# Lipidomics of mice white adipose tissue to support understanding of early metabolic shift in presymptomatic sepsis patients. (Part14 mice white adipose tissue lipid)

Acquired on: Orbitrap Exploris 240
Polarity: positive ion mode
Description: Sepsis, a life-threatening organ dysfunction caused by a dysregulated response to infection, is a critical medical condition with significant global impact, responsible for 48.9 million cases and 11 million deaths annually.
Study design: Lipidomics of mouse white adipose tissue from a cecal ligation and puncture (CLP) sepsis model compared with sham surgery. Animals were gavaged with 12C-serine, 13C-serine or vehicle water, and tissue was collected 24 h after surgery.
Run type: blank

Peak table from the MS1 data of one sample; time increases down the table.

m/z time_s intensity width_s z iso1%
789.576 263 5.1e4 10 - -
617.717 263 5.4e4 23 - -
1187.877 263 4.8e4 40 - -
798.263 264 1.2e5 56 - -
778.916 264 1.2e5 63 - -
355.070 264 1.2e5 8 - -
929.229 264 5.8e4 4 1 66
643.194 264 5.7e4 5 - -
928.231 264 4.7e4 5 - -
616.160 265 2.2e5 9 1 33
633.093 265 6.7e4 7 - -
549.150 267 2.0e5 4 1 47
797.929 267 9.7e4 51 - -
836.625 267 9.0e4 30 1 77
552.197 268 1.4e5 5 1 55
817.945 268 9.1e4 43 - -
779.586 269 5.8e4 18 - -
681.845 269 4.7e4 10 - -
829.583 271 2.2e5 4 1 62
379.014 271 1.2e5 3 - -
843.601 271 6.2e4 5 1 78
857.613 271 6.1e4 5 1 71
817.276 271 1.0e5 40 - -
646.989 272 5.3e4 13 - -
836.199 279 7.3e4 13 1 80
856.974 285 5.8e4 22 - -
660.997 285 5.3e4 8 - -
603.453 285 5.0e4 76 - -
875.653 287 1.2e5 31 1 34
818.282 287 1.2e5 7 1 67
837.292 287 1.1e5 30 - -
855.971 287 8.4e4 42 3 174
646.738 287 6.8e4 9 - -
631.895 287 4.9e4 13 3 141
836.958 287 1.5e5 44 - -
832.295 287 1.3e5 5 1 65
741.195 287 8.8e4 5 1 45
797.161 287 8.0e4 5 1 76
661.248 287 7.0e4 36 2 64
876.321 287 6.9e4 39 - -
